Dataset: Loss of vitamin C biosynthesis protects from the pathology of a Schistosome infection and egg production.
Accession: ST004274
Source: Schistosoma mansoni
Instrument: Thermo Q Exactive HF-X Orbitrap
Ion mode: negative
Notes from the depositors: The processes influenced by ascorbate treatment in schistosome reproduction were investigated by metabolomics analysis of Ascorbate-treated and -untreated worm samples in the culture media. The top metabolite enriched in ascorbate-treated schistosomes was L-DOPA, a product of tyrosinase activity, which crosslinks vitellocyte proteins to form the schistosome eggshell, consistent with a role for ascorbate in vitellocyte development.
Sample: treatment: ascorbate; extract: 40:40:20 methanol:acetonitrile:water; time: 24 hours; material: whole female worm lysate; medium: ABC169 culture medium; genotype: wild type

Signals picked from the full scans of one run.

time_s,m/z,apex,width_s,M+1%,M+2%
439,609.131,1.7e5,8,-,-
439,154.966,1.2e5,35,-,-
439,215.021,1.1e5,17,-,-
439,199.098,1.1e5,28,-,-
439,283.192,9.8e4,24,-,-
440,242.084,5.6e5,9,-,-
440,120.038,5.4e5,283,-,-
440,111.020,4.3e5,22,-,-
440,152.996,3.6e5,11,-,-
440,549.175,2.5e5,12,-,-
440,242.152,1.9e5,9,-,-
440,253.010,1.2e5,19,-,-
442,245.114,2.6e6,16,14,-
442,191.067,1.2e6,8,-,-
442,298.115,8.2e5,10,-,-
442,78.959,8.1e5,10,-,-
442,171.006,8.1e5,15,-,-
442,288.120,5.8e5,11,-,-
442,168.043,5.6e5,7,-,-
442,256.096,3.9e5,14,-,-
442,200.054,2.6e5,15,-,-
442,216.971,2.2e5,23,-,-
442,285.271,2.0e5,15,-,-
442,398.120,1.5e5,17,-,-
442,166.025,1.0e5,14,-,-
443,345.143,2.5e6,9,11,-
443,243.083,2.3e6,11,14,-
443,368.109,1.2e6,12,-,-
443,375.154,6.5e5,8,19,-
443,72.009,5.8e5,7,-,-
443,72.993,4.1e5,26,-,-
443,287.052,3.8e5,8,-,-
443,318.096,3.5e5,14,-,-
443,186.017,3.3e5,10,-,-
443,573.115,2.9e5,6,-,-
443,242.009,2.8e5,11,-,-
443,176.010,2.4e5,9,-,-
443,242.149,2.3e5,14,-,-
443,322.083,2.2e5,14,-,-
443,547.169,2.1e5,11,-,-
